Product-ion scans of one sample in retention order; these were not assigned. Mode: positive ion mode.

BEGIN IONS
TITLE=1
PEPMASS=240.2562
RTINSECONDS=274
163.075 100
105.034 45
164.076 23
135.119 12
123.115 10
183.172 9
219.091 8
96.084 8
139.079 7
95.087 7
220.133 6
161.016 6
161.094 6
165.078 6
205.120 6
233.980 5
92.972 5
200.111 5
117.089 5
139.107 5
217.118 5
230.079 5
150.067 5
193.119 5
228.147 5
106.036 4
END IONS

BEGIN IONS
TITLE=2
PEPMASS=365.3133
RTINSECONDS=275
262.216 100
110.070 98
157.123 93
251.129 68
308.277 68
363.172 67
307.268 61
351.224 52
267.160 50
135.082 48
165.091 48
299.126 48
331.238 48
276.238 46
333.218 46
160.996 44
241.237 44
110.101 43
139.116 43
147.117 43
189.087 43
236.789 43
273.049 43
297.196 43
130.049 41
163.112 41
170.082 41
303.184 41
363.258 41
185.129 39
201.018 39
258.100 39
325.147 39
335.161 39
341.110 39
347.194 39
END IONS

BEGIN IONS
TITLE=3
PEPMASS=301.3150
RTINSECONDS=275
240.232 100
267.203 14
241.239 14
299.181 10
113.060 9
121.101 8
249.205 7
110.072 7
149.096 6
153.125 6
155.107 6
238.131 6
188.953 6
231.181 6
93.068 6
225.927 6
242.236 6
283.272 6
111.124 5
113.961 5
142.884 5
163.079 5
201.133 5
221.194 5
247.169 5
163.109 5
173.119 5
175.089 5
219.185 5
223.076 5
258.250 5
119.081 5
128.078 5
153.090 5
109.104 5
141.091 5
END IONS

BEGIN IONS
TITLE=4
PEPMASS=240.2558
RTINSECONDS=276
163.075 100
105.034 57
164.079 22
106.035 14
161.099 12
153.066 9
199.085 9
225.870 9
209.121 8
156.144 8
162.934 8
193.160 8
99.042 8
131.107 8
99.080 7
173.051 7
185.132 7
238.122 7
183.173 7
217.053 7
157.087 7
119.088 6
117.003 6
117.100 6
139.084 6
184.178 6
END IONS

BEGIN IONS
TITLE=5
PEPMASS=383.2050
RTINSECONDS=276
323.147 100
222.086 61
180.009 60
165.096 49
337.166 49
324.147 47
351.187 47
175.147 46
273.141 46
113.073 44
116.999 44
141.096 44
147.134 44
192.158 44
155.112 42
191.134 42
301.172 42
310.207 42
191.101 40
223.100 40
227.130 40
258.096 40
261.130 40
272.152 40
300.131 40
381.220 40
105.069 39
129.061 39
132.973 39
211.135 39
215.926 39
217.157 39
217.211 39
221.129 39
263.126 39
296.090 39
END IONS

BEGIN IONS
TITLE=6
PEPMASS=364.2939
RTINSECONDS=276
110.070 100
163.076 75
156.078 55
134.913 53
346.234 50
127.119 45
270.139 43
349.211 43
96.088 42
252.120 42
345.674 42
362.228 42
147.113 40
145.024 38
165.075 38
166.127 38
219.073 38
277.181 38
303.260 38
327.268 38
329.684 38
331.198 38
343.177 38
347.198 38
121.099 37
149.094 37
222.100 37
239.090 37
309.211 37
211.132 35
235.167 35
249.085 35
267.123 35
297.080 35
123.109 33
169.118 33
END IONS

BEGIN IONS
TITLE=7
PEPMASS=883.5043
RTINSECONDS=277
155.070 100
433.207 62
217.107 55
865.408 51
649.307 49
173.081 40
866.411 20
323.169 19
389.180 18
777.356 18
111.045 17
261.132 16
345.155 13
434.211 13
539.269 12
605.277 11
650.313 11
867.405 10
562.257 10
218.109 9
561.253 9
235.117 8
113.061 8
778.359 7
821.379 7
127.076 7
451.215 7
174.085 6
477.233 6
755.368 5
478.242 5
651.321 5
156.073 5
435.216 5
101.058 5
779.362 5
END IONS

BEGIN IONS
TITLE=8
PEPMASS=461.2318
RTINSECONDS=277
273.063 100
251.081 85
361.116 80
155.070 79
217.108 73
444.200 58
291.070 49
173.079 41
358.160 39
111.044 37
145.015 33
390.685 33
181.063 31
267.154 30
459.240 30
205.117 30
239.088 27
252.083 27
255.053 27
453.198 27
445.187 26
365.158 25
389.180 25
358.670 25
422.182 24
391.235 22
80.917 21
317.085 21
378.176 21
207.055 20
427.176 20
119.081 19
203.069 19
233.083 19
386.174 19
156.052 18
END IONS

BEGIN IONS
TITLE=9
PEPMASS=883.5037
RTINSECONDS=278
155.070 100
649.307 66
865.405 66
433.207 64
173.080 61
217.108 39
866.414 32
389.179 31
605.278 26
477.229 25
650.307 23
777.360 22
867.415 21
111.044 20
261.134 20
323.171 20
778.359 19
561.256 18
156.072 17
451.213 16
434.211 13
325.206 13
562.258 11
113.059 10
390.189 10
651.313 9
881.333 9
119.083 9
262.137 9
218.110 8
174.085 8
235.122 8
211.149 8
261.023 8
435.210 8
403.738 7
END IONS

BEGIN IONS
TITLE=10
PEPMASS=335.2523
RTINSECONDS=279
150.062 100
333.202 44
193.120 42
105.034 38
317.210 37
149.058 33
165.126 26
275.119 26
149.141 23
226.088 23
333.160 22
301.176 22
107.089 21
141.110 21
167.069 21
173.136 21
219.098 21
189.166 20
203.146 20
253.109 20
333.321 20
145.103 19
297.066 19
115.050 18
119.084 18
160.114 18
169.121 18
319.193 18
95.085 18
147.122 18
197.037 18
219.129 18
221.152 18
230.142 18
242.100 18
279.234 18
END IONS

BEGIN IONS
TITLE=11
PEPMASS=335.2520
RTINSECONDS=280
150.060 100
333.199 68
279.227 63
333.169 59
293.115 57
317.208 50
269.117 48
93.072 45
249.086 45
308.158 45
191.085 43
105.034 41
121.064 41
125.094 41
181.126 41
217.067 41
108.093 39
155.075 39
211.101 39
261.177 39
319.287 39
105.071 37
278.142 37
289.172 37
291.215 37
316.249 37
319.159 37
193.050 36
203.104 36
221.963 36
265.110 36
303.000 36
316.278 36
110.057 34
159.142 34
162.057 34
END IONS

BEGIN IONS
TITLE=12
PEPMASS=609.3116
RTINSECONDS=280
269.248 100
227.057 29
607.311 27
251.235 26
337.101 24
365.094 23
270.251 22
124.082 22
163.058 21
199.126 21
534.312 21
141.067 20
469.276 20
139.105 20
401.225 20
181.163 19
397.201 19
485.297 19
527.285 19
573.333 19
146.087 18
127.072 17
249.167 17
334.170 17
367.205 17
585.526 17
605.384 17
105.070 17
240.102 17
247.169 17
263.078 17
263.117 17
309.147 17
449.239 17
121.101 16
122.031 16
END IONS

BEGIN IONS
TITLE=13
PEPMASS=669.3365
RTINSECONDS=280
353.197 100
353.236 89
115.053 88
413.206 64
155.085 59
129.069 56
227.136 56
141.068 55
144.088 55
183.119 55
309.144 52
609.251 52
365.147 50
520.345 50
627.066 50
157.106 48
219.020 47
243.029 47
553.837 47
249.076 45
337.100 45
202.110 44
363.223 44
148.050 42
573.326 42
357.704 41
365.212 41
464.265 41
119.086 39
291.208 39
338.117 39
361.202 39
663.396 39
220.137 38
360.243 38
490.255 38
END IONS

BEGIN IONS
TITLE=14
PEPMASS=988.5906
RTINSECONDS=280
155.069 100
649.305 91
217.107 81
157.100 44
971.481 43
865.398 41
128.060 36
275.836 35
816.817 35
905.373 35
650.307 33
473.195 32
759.329 32
972.487 32
261.134 30
103.049 29
149.094 29
631.330 28
477.226 27
165.077 26
634.662 26
758.732 26
143.088 25
575.070 25
369.207 25
335.169 24
372.732 24
403.203 24
444.796 24
604.308 24
259.091 23
323.176 23
413.222 23
527.322 23
694.385 23
866.417 23
END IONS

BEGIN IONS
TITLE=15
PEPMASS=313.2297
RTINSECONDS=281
149.060 100
279.196 54
189.114 27
280.201 20
105.033 20
261.179 16
280.265 15
97.102 13
171.102 13
233.194 12
295.221 12
297.207 12
155.109 11
101.097 9
211.104 9
227.115 9
125.099 9
169.007 8
202.068 8
111.078 8
130.075 8
199.114 8
207.149 8
263.243 8
126.096 8
153.088 8
163.076 8
181.122 8
193.122 8
205.160 8
215.179 8
253.138 8
281.708 8
94.072 7
145.104 7
149.031 7
END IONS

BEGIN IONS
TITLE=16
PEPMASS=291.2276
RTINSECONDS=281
273.188 100
274.191 40
275.182 20
245.194 14
109.099 11
276.186 10
268.127 9
95.087 9
244.118 9
126.135 9
228.111 9
111.113 8
207.100 8
215.054 8
120.036 8
193.014 8
225.142 8
238.119 8
282.139 8
159.019 8
257.184 8
207.179 7
222.073 7
249.048 7
133.097 7
147.118 7
151.146 7
154.096 7
235.202 7
251.196 7
271.170 7
87.011 7
159.119 7
163.082 7
172.090 7
210.126 7
END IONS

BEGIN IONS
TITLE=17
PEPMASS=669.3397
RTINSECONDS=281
141.071 100
143.087 70
105.069 65
163.079 51
227.055 48
185.126 45
130.078 43
169.098 41
337.196 40
353.189 37
633.302 36
429.184 35
243.094 34
354.198 34
317.935 33
351.219 33
475.323 32
497.768 32
117.066 31
123.043 31
227.175 31
527.253 31
133.089 28
150.101 28
179.090 28
209.158 28
281.160 28
323.182 28
335.216 28
663.008 28
194.108 27
209.126 27
212.119 27
235.787 27
259.059 27
485.267 27
END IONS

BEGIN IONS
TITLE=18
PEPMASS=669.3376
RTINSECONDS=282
169.104 100
129.071 97
227.139 92
667.262 79
353.187 78
133.061 76
139.074 70
124.081 68
141.071 68
469.225 64
186.140 62
369.166 57
209.009 56
474.188 54
609.242 52
221.137 51
361.150 51
549.227 49
468.249 48
667.324 46
133.102 44
362.254 44
308.861 43
121.064 41
159.113 41
201.122 41
247.081 41
377.719 41
379.123 41
395.740 41
433.252 41
485.784 41
493.558 41
581.846 41
666.434 41
149.099 40
END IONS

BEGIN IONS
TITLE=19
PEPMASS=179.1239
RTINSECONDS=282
161.096 100
123.044 46
162.102 38
115.054 29
142.099 23
166.053 17
103.061 16
117.068 16
157.052 16
131.048 15
173.049 15
124.043 15
106.032 14
113.961 14
147.036 14
149.022 14
97.996 13
112.995 13
129.023 13
139.018 13
173.014 13
107.070 12
105.036 10
END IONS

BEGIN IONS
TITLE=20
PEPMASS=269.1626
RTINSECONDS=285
267.158 100
135.080 27
251.200 23
113.095 19
251.166 19
232.107 16
193.116 16
224.119 16
95.087 15
180.108 15
109.065 14
153.090 14
166.122 14
206.118 14
183.125 14
192.090 14
225.225 14
249.150 14
252.170 14
138.143 13
225.150 13
147.105 12
171.024 12
215.175 12
223.203 12
261.098 12
119.092 12
122.106 12
137.093 12
145.091 12
154.054 12
154.966 12
161.135 12
167.108 12
179.074 12
191.110 12
END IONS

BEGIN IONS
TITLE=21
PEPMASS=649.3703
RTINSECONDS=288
155.070 100
111.043 31
173.080 15
217.104 13
605.273 10
127.075 10
113.059 9
337.104 7
147.078 6
156.072 6
125.060 5
199.095 4
467.228 4
561.255 4
291.155 4
526.244 3
137.060 3
307.196 3
321.208 3
185.790 3
298.121 3
469.950 3
99.045 3
154.957 3
296.131 3
299.250 3
334.208 3
135.825 3
209.181 3
416.741 3
433.207 3
640.063 3
101.058 3
279.071 3
283.168 3
350.092 3
END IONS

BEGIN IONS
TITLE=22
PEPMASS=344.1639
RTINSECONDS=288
163.075 100
251.081 37
105.034 31
155.070 21
291.191 20
273.061 15
181.040 15
164.080 14
253.084 13
145.016 12
311.224 12
327.213 12
255.057 12
309.207 11
146.060 9
149.094 9
97.030 8
97.101 8
238.137 8
306.165 8
326.200 8
115.075 8
170.056 8
211.066 8
226.115 8
296.255 8
302.160 8
133.106 8
143.083 8
165.091 8
223.082 8
286.006 8
292.198 8
342.216 8
98.977 7
183.100 7
END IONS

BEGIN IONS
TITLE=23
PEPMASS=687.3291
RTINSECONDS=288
131.089 100
221.077 100
251.077 93
155.033 90
185.097 90
309.176 90
344.130 90
471.943 90
520.472 90
219.137 86
228.186 86
247.172 83
283.198 83
349.205 83
394.163 83
130.073 79
229.064 79
235.164 79
374.234 79
459.231 79
460.011 79
479.256 79
646.861 79
109.062 76
199.142 76
291.194 76
294.208 76
308.123 76
325.100 76
330.876 76
340.116 76
361.671 76
410.292 76
521.293 76
105.069 72
171.105 72
END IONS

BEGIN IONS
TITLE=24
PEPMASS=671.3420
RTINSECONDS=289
669.270 100
609.250 18
365.136 15
651.318 15
668.356 15
163.079 12
227.139 12
653.359 12
650.316 11
542.580 10
575.361 10
293.166 9
652.316 9
117.070 9
480.273 9
579.613 9
669.354 9
95.052 8
123.085 8
143.086 8
155.071 8
197.001 8
282.156 8
324.194 8
339.090 8
106.044 8
149.097 8
199.125 8
641.910 8
111.048 8
141.093 8
237.056 8
259.097 8
331.213 8
665.046 8
225.040 7
END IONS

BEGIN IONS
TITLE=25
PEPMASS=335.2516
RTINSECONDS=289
333.207 100
149.064 31
301.178 30
318.204 30
269.124 28
310.144 23
150.063 23
141.126 21
286.026 21
119.071 20
193.144 20
314.052 20
89.114 19
316.133 19
273.177 18
279.195 18
288.226 18
305.202 18
95.081 17
106.034 17
205.089 17
221.147 17
261.143 17
270.175 17
274.035 17
END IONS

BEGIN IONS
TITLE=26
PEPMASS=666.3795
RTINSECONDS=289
649.306 100
155.070 96
335.197 41
651.317 41
650.309 40
111.044 37
527.241 32
351.165 28
365.132 26
156.074 26
353.233 25
105.068 24
473.322 24
467.230 23
131.088 22
463.271 22
528.247 21
287.164 20
347.185 20
237.141 19
407.201 19
325.141 19
605.274 19
664.394 19
465.937 18
128.061 17
145.099 17
185.138 17
289.798 17
605.313 17
330.193 17
476.507 17
120.079 16
149.102 16
173.084 16
353.198 16
END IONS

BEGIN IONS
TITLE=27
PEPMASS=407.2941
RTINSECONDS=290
121.039 100
389.246 99
405.251 21
306.089 21
405.237 20
283.714 19
390.244 19
149.027 19
291.079 17
184.143 17
211.138 17
389.181 17
282.075 16
385.199 16
388.209 16
140.146 15
349.167 15
369.193 15
235.738 15
257.051 15
257.181 15
325.194 15
335.198 15
350.204 15
373.300 15
93.045 14
194.062 14
323.150 14
327.115 14
371.253 14
309.067 13
313.103 13
331.278 13
337.247 13
355.268 13
357.193 13
END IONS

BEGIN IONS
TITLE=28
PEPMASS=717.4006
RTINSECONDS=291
433.218 100
263.142 88
715.422 88
157.098 86
697.362 83
434.211 81
714.397 81
629.273 76
715.315 76
201.133 71
260.135 67
91.053 64
219.144 64
435.220 64
493.783 64
115.059 62
264.162 62
294.212 62
149.092 60
173.078 60
359.180 60
154.936 57
353.232 57
393.224 57
436.249 57
493.196 57
543.251 57
663.448 57
121.099 55
127.074 55
293.203 55
350.163 55
503.297 55
521.316 55
535.834 55
589.217 55
END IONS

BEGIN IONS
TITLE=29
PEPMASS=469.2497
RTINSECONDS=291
261.113 100
409.187 95
119.085 77
435.272 56
105.068 54
109.063 53
147.113 43
467.267 42
466.247 40
105.031 35
233.041 35
229.055 33
123.114 32
151.111 32
159.079 32
385.191 32
185.129 31
346.123 31
107.089 30
135.077 30
148.117 30
160.988 30
399.149 30
452.232 30
98.975 28
127.041 28
129.077 28
157.079 28
220.098 28
233.079 28
235.128 28
256.184 28
275.205 28
320.233 28
396.302 28
433.252 28
END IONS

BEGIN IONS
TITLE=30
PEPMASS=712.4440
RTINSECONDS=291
155.071 100
433.205 98
201.112 84
111.045 46
417.210 43
649.307 37
263.148 37
434.209 37
173.083 34
479.249 34
695.345 31
157.089 21
202.114 21
696.349 21
477.230 20
129.092 19
217.105 18
261.135 18
480.250 18
650.307 18
105.069 16
127.074 15
156.073 13
418.218 13
264.156 13
607.296 13
167.106 12
633.327 11
112.047 11
399.916 10
590.291 10
457.276 10
651.313 10
514.303 10
101.061 9
384.243 9
END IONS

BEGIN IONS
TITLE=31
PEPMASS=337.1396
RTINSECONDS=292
335.228 100
334.291 74
189.084 64
165.088 57
271.209 57
198.130 55
221.170 55
146.104 53
317.261 53
95.087 51
162.002 51
237.160 51
107.082 49
297.203 49
145.089 47
153.017 47
195.097 47
202.104 47
215.045 47
259.206 47
289.216 47
123.008 45
179.108 45
238.144 45
296.128 45
307.199 45
321.193 45
335.179 45
144.095 43
219.138 43
221.224 43
223.132 43
253.141 43
293.230 43
303.163 43
306.666 43
END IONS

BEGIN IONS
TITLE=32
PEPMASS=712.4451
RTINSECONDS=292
433.206 100
201.113 78
155.071 75
435.219 48
479.250 41
111.044 38
649.305 38
173.078 35
418.216 35
263.149 34
264.148 34
217.105 33
129.092 30
434.208 29
101.059 27
696.352 27
367.151 26
127.075 25
157.089 25
417.216 23
643.396 23
695.346 23
128.076 22
391.203 21
355.166 18
156.076 18
245.139 18
261.133 18
607.287 18
697.367 17
169.103 16
650.301 15
590.289 13
634.308 13
431.214 13
477.236 13
END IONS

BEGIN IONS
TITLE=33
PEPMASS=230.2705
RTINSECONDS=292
149.061 100
155.070 33
228.267 33
163.021 29
130.978 28
111.092 27
212.238 26
133.106 24
191.143 24
175.144 23
183.141 23
209.049 23
138.997 22
168.109 22
217.056 22
105.002 21
109.058 21
142.080 21
168.145 21
187.128 21
211.089 21
157.099 20
158.966 20
215.168 20
228.078 20
109.103 19
109.074 16
END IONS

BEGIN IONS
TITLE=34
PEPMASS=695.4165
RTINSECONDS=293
433.208 100
217.105 33
263.149 28
201.114 22
111.042 21
434.209 20
417.211 19
633.301 19
351.219 18
365.141 16
373.180 16
167.086 15
295.220 14
339.163 14
409.842 14
242.134 13
351.255 13
366.139 13
649.302 13
693.355 12
147.118 12
157.085 12
300.203 12
345.176 12
499.308 12
243.202 11
357.227 11
386.140 11
429.700 11
173.080 11
195.113 11
244.267 11
293.987 11
323.210 11
381.191 11
385.183 11
END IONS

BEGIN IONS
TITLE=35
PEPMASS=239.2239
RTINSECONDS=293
163.076 100
105.034 53
237.108 18
164.078 13
164.055 10
163.155 10
223.094 9
151.112 9
138.101 9
203.180 9
211.205 9
135.075 8
190.091 8
191.151 8
237.146 8
199.074 8
204.096 8
140.117 7
109.100 7
177.086 7
172.018 5
END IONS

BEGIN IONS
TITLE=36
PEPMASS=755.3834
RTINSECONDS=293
195.115 100
196.120 78
117.070 72
253.158 71
167.086 69
137.098 66
695.288 66
105.069 62
116.060 57
185.132 55
395.182 52
513.794 51
293.115 49
131.089 46
141.073 46
752.340 46
129.131 43
397.212 43
224.116 42
243.137 42
296.094 42
319.201 42
751.466 42
257.115 40
419.243 40
515.217 40
576.678 40
127.003 38
305.294 38
316.200 38
425.219 38
440.253 38
446.265 38
583.775 38
597.795 38
647.383 38
END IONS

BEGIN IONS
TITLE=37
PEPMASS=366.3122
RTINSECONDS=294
110.070 100
243.102 100
364.220 95
267.206 92
156.074 79
168.063 76
278.172 74
121.064 68
262.153 68
285.139 68
333.275 66
141.086 63
298.191 63
356.141 63
275.205 61
355.084 61
123.087 58
170.084 58
177.992 58
229.106 58
268.172 58
305.147 58
321.197 58
347.226 58
351.191 58
189.125 55
204.173 55
320.256 55
347.257 55
105.037 53
167.069 53
173.053 53
180.121 53
205.881 53
214.162 53
235.122 53
END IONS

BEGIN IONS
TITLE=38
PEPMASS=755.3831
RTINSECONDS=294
313.184 100
210.140 96
395.185 96
253.156 94
273.154 86
674.316 86
107.084 84
168.088 82
196.127 82
635.252 78
195.109 70
254.157 70
515.225 70
565.357 68
129.068 64
217.111 64
519.013 64
547.738 62
695.285 62
192.126 60
314.183 60
365.134 60
131.086 58
195.161 58
272.172 56
157.094 54
214.116 54
555.271 54
629.663 54
137.058 52
231.100 52
444.077 52
507.535 52
118.077 50
121.100 50
127.072 50
END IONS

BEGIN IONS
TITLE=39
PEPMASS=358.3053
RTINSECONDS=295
163.074 100
341.241 39
159.076 38
105.034 23
176.104 16
297.214 12
171.100 12
161.082 11
183.172 11
342.246 10
358.301 9
106.046 8
275.189 8
135.122 8
147.110 8
217.150 8
289.180 8
302.184 8
121.066 7
175.102 7
300.166 7
321.198 7
342.180 7
112.075 7
125.094 7
127.077 7
239.111 7
293.209 7
341.196 7
356.134 7
356.249 7
137.026 7
141.091 7
159.114 7
243.100 7
259.018 7
END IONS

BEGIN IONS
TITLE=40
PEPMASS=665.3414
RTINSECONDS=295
467.224 100
663.410 100
337.102 97
447.206 81
649.302 81
251.139 78
151.112 76
663.338 76
339.252 73
468.225 73
663.289 73
202.093 70
447.324 70
475.228 70
597.018 70
125.058 68
208.110 68
227.165 68
351.217 68
353.202 68
662.384 68
252.139 65
451.260 65
123.081 62
128.067 62
133.093 62
233.062 62
320.186 62
321.073 62
359.138 62
365.138 62
467.273 62
176.967 59
201.006 59
259.174 59
294.195 59
END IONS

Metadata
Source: Homo sapiens
MS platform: maXis
Preparation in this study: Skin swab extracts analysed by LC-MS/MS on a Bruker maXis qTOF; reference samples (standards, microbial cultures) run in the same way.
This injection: material: skin swab
Title: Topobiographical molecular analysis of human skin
